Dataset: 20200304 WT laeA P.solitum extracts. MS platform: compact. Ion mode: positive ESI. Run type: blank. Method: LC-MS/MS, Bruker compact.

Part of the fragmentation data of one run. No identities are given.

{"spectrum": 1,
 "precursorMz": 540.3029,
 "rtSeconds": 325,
 "msms": [[447.824, 16], [417.743, 20], [319.685, 19], [316.184, 16], [308.196, 26], [280.199, 15], [228.167, 22], [228.134, 21], [215.138, 100], [200.134, 41]]}

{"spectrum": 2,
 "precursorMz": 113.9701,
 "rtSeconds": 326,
 "msms": [[107.943, 17], [107.009, 87], [105.015, 45], [100.947, 32], [100.002, 22], [99.951, 16], [99.001, 61], [98.008, 100], [97.968, 19], [97.949, 20]]}

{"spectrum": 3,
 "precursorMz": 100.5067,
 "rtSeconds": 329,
 "msms": [[98.984, 100], [98.949, 85]]}

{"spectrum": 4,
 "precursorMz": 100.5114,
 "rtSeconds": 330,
 "msms": [[98.065, 100]]}

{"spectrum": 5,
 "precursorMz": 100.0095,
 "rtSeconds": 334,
 "msms": [[96.011, 69], [95.949, 100]]}

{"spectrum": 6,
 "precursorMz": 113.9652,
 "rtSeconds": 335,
 "msms": [[111.946, 43], [107.011, 54], [105.944, 34], [100.943, 84], [99.001, 71], [98.006, 100], [97.969, 78], [97.072, 30], [97.013, 34], [96.007, 36]]}

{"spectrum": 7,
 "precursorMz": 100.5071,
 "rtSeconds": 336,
 "msms": [[100.949, 13], [99.949, 100]]}

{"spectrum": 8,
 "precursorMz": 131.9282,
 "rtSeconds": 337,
 "msms": [[126.965, 19], [124.965, 27], [122.964, 19], [121.967, 27], [117.958, 24], [115.965, 54], [113.965, 77], [98.005, 48], [97.009, 100], [96.008, 49]]}

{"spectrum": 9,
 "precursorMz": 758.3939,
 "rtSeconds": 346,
 "msms": [[588.299, 17], [345.194, 21], [344.181, 100], [316.163, 7], [268.166, 29], [247.122, 6], [245.130, 14], [227.127, 8], [227.099, 23], [217.136, 9]]}

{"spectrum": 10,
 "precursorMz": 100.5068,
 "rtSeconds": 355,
 "msms": [[98.965, 78], [98.933, 100], [97.944, 87], [95.951, 91]]}

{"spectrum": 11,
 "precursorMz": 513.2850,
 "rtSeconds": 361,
 "msms": [[486.273, 11], [455.255, 12], [412.852, 10], [316.823, 12], [257.048, 10], [246.108, 17], [245.111, 100], [199.143, 12], [171.146, 46], [139.123, 9]]}

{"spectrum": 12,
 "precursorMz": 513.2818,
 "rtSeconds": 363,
 "msms": [[472.289, 8], [456.287, 5], [455.257, 11], [342.190, 6], [318.175, 6], [292.164, 8], [246.118, 13], [245.113, 100], [199.146, 15], [171.148, 38]]}

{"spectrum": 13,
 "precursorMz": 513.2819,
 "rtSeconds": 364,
 "msms": [[455.268, 10], [342.178, 7], [318.179, 4], [292.165, 10], [246.118, 7], [245.112, 100], [227.109, 7], [199.149, 12], [171.150, 23], [101.068, 7]]}

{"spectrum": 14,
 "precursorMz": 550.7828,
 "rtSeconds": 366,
 "msms": [[429.452, 9], [365.225, 20], [337.225, 26], [285.153, 11], [264.151, 10], [235.151, 20], [230.113, 100], [213.081, 14], [136.074, 9], [115.960, 15]]}

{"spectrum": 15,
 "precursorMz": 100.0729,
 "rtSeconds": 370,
 "msms": [[98.056, 60], [95.975, 62], [95.954, 100]]}

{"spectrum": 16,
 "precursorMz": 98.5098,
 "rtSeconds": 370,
 "msms": [[98.982, 100], [98.939, 39], [97.968, 44]]}

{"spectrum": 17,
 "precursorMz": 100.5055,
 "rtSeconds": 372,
 "msms": [[98.975, 22], [95.952, 100]]}

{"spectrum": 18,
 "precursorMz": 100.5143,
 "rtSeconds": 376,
 "msms": [[98.986, 44], [98.959, 59], [97.930, 58], [96.012, 49], [95.952, 100]]}

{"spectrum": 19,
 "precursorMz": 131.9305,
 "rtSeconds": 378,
 "msms": [[126.966, 19], [122.963, 24], [121.963, 24], [116.968, 21], [115.964, 44], [113.963, 50], [106.015, 23], [98.004, 44], [97.008, 100], [96.008, 23]]}

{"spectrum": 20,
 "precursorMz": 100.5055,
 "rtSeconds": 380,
 "msms": [[95.011, 100]]}

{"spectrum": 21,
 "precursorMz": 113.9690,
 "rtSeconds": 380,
 "msms": [[113.967, 100], [107.036, 27], [105.012, 30], [103.942, 29], [102.953, 33], [100.941, 47], [98.006, 75], [97.064, 38], [97.005, 53], [96.014, 28]]}

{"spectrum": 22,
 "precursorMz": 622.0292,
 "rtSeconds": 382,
 "msms": [[622.024, 100], [558.028, 8], [540.018, 9], [490.823, 7], [478.062, 7], [477.981, 12], [460.484, 7], [393.981, 6], [338.763, 6], [104.055, 7]]}

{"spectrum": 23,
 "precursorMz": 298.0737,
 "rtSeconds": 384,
 "msms": [[257.049, 23], [239.038, 32], [202.021, 34], [201.020, 41], [188.999, 20], [183.008, 100], [156.993, 20], [117.958, 20], [103.073, 18], [95.083, 36]]}

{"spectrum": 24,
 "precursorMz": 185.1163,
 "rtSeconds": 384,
 "msms": [[128.960, 7], [128.938, 8], [126.967, 16], [118.965, 5], [118.942, 15], [116.972, 20], [113.964, 31], [100.933, 13], [98.970, 13], [97.969, 100]]}

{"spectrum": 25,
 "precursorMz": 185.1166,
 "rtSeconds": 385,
 "msms": [[128.939, 13], [126.967, 14], [118.967, 6], [118.941, 21], [116.971, 21], [115.980, 8], [113.963, 35], [100.933, 12], [98.969, 9], [97.969, 100]]}

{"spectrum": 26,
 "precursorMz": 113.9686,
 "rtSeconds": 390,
 "msms": [[112.023, 10], [107.068, 10], [107.012, 40], [105.013, 12], [100.953, 18], [99.007, 16], [98.005, 100], [97.971, 14], [97.070, 15], [96.009, 34]]}

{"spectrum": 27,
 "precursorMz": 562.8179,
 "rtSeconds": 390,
 "msms": [[425.214, 20], [405.211, 24], [345.175, 30], [344.181, 100], [326.191, 23], [292.164, 44], [227.105, 23], [199.137, 66], [171.147, 17], [118.088, 42]]}

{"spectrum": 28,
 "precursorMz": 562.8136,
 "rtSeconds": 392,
 "msms": [[455.289, 41], [344.184, 91], [340.699, 42], [292.170, 56], [247.128, 30], [227.101, 42], [199.143, 51], [199.116, 38], [171.150, 100], [118.085, 54]]}

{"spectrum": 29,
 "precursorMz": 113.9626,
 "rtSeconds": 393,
 "msms": [[113.963, 29], [112.025, 17], [107.008, 18], [104.952, 19], [101.005, 15], [100.962, 27], [100.941, 22], [98.004, 100], [97.965, 24], [96.084, 23]]}

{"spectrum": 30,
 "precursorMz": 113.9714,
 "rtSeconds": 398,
 "msms": [[107.015, 17], [105.012, 27], [100.948, 22], [100.005, 18], [99.000, 20], [98.007, 100], [97.967, 11], [96.976, 11], [96.085, 9], [96.013, 12]]}

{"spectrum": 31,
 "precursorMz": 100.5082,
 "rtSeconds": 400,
 "msms": [[98.982, 51], [98.959, 100], [95.952, 49]]}

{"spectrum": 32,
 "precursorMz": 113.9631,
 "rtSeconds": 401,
 "msms": [[107.944, 60], [103.941, 100], [101.943, 32], [100.942, 81], [99.947, 94], [94.942, 28]]}

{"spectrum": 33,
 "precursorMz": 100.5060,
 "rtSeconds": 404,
 "msms": [[98.987, 100], [98.959, 96], [97.930, 80]]}

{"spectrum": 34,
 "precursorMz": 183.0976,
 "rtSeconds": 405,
 "msms": [[128.941, 13], [126.966, 9], [118.945, 28], [116.973, 17], [113.963, 35], [100.931, 15], [99.937, 12], [98.986, 8], [97.969, 100], [95.975, 7]]}

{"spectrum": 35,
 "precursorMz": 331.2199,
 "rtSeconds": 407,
 "msms": [[331.216, 100], [316.190, 17], [302.177, 8], [301.206, 9], [301.170, 32], [208.879, 14], [200.865, 12], [190.873, 20], [172.865, 13], [156.862, 10]]}

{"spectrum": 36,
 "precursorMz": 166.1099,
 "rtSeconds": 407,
 "msms": [[158.093, 16], [157.087, 11], [138.079, 100], [130.982, 11], [129.062, 50], [122.055, 27], [121.048, 12], [120.079, 48], [113.963, 10], [103.052, 11]]}

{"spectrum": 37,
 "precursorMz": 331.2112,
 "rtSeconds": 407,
 "msms": [[331.215, 100], [316.185, 13], [301.168, 36], [208.882, 19], [201.870, 12], [200.862, 13], [190.871, 36], [172.860, 33], [171.105, 12], [158.097, 11]]}

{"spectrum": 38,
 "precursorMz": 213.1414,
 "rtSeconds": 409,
 "msms": [[149.939, 48], [133.927, 39], [131.929, 100], [129.937, 14], [112.967, 7], [110.074, 8], [108.912, 11], [105.035, 8], [97.978, 6], [95.085, 8]]}

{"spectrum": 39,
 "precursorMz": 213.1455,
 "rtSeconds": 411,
 "msms": [[149.941, 43], [133.928, 20], [131.929, 100], [129.936, 8], [122.930, 9], [120.906, 8], [118.912, 8], [113.965, 6], [110.065, 8], [108.913, 12]]}

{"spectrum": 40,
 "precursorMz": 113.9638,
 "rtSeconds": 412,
 "msms": [[113.963, 78], [105.013, 69], [104.953, 22], [103.947, 31], [102.955, 19], [100.941, 27], [98.006, 100], [97.090, 22], [96.084, 39], [96.005, 19]]}

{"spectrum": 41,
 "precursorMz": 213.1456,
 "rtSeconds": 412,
 "msms": [[151.940, 9], [149.939, 39], [133.931, 46], [131.931, 100], [129.933, 7], [118.909, 9], [113.960, 14], [110.075, 9], [108.912, 8], [107.086, 9]]}

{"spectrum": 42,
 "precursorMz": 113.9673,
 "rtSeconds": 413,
 "msms": [[107.012, 53], [105.012, 27], [100.959, 17], [100.940, 22], [99.015, 16], [98.997, 15], [98.007, 100], [97.969, 24], [97.008, 23], [96.081, 17]]}

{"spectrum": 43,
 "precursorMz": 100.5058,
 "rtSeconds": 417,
 "msms": [[98.984, 100], [98.961, 52], [95.953, 72]]}

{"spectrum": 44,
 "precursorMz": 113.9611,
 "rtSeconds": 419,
 "msms": [[113.963, 69], [107.011, 28], [105.944, 14], [101.009, 14], [100.961, 20], [100.940, 30], [99.000, 20], [98.005, 100], [97.965, 21], [96.082, 17]]}

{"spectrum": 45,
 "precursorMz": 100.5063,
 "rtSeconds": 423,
 "msms": [[98.961, 100]]}

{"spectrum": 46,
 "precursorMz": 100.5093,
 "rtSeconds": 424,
 "msms": [[98.985, 76], [95.953, 100]]}

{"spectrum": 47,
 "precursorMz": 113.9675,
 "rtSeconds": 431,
 "msms": [[111.944, 100], [103.941, 44], [100.952, 86], [98.006, 44], [95.950, 36]]}

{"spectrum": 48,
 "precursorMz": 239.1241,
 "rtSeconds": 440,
 "msms": [[188.927, 6], [175.969, 6], [163.119, 6], [163.076, 6], [130.966, 18], [128.954, 5], [112.953, 13], [105.034, 100], [95.085, 7], [95.050, 8]]}

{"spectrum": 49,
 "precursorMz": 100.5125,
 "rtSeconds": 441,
 "msms": [[99.009, 48], [95.952, 100]]}

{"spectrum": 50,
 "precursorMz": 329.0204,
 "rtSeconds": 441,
 "msms": [[236.875, 18], [228.874, 26], [226.895, 24], [208.882, 68], [200.873, 37], [190.872, 100], [189.875, 21], [172.862, 56], [171.864, 21], [105.034, 28]]}

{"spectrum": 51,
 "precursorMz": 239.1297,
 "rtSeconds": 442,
 "msms": [[176.958, 14], [164.078, 8], [163.075, 77], [158.947, 7], [130.964, 17], [113.960, 14], [112.955, 9], [105.070, 11], [105.034, 100], [95.087, 8]]}

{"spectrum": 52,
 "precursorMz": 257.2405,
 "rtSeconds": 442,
 "msms": [[248.839, 10], [195.088, 9], [166.065, 10], [163.075, 11], [150.982, 33], [113.962, 12], [108.974, 8], [105.035, 100], [95.088, 12], [95.053, 8]]}

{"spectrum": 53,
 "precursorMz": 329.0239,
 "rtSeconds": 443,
 "msms": [[226.893, 24], [208.883, 43], [202.871, 23], [201.865, 21], [200.868, 37], [191.018, 19], [190.872, 100], [172.864, 46], [150.980, 18], [105.034, 32]]}

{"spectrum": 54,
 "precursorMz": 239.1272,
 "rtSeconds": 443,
 "msms": [[225.042, 6], [170.915, 11], [164.074, 5], [146.969, 6], [130.966, 21], [113.961, 10], [112.953, 13], [106.036, 9], [105.033, 100], [95.087, 8]]}

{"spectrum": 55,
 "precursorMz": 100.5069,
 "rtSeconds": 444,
 "msms": [[98.986, 87], [96.016, 100]]}

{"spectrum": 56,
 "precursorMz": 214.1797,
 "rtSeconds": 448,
 "msms": [[151.936, 7], [149.938, 33], [133.926, 24], [132.931, 9], [131.929, 100], [130.932, 7], [122.929, 9], [113.963, 8], [108.915, 11], [95.089, 7]]}

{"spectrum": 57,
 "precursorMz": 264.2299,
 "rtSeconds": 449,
 "msms": [[220.176, 34], [219.869, 5], [219.174, 100], [204.141, 10], [203.142, 59], [164.980, 5], [123.080, 6], [121.099, 6], [97.967, 6], [95.083, 7]]}

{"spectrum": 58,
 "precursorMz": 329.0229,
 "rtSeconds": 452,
 "msms": [[254.899, 16], [218.878, 16], [208.886, 33], [200.866, 42], [191.012, 21], [190.871, 100], [188.878, 19], [172.862, 45], [150.983, 24], [105.033, 45]]}

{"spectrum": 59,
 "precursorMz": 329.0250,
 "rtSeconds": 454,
 "msms": [[218.868, 30], [208.884, 26], [202.866, 21], [200.870, 47], [191.014, 19], [190.872, 100], [172.864, 50], [151.110, 20], [150.985, 23], [105.033, 59]]}

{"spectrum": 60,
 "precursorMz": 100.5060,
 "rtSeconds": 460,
 "msms": [[100.949, 9], [99.947, 100]]}
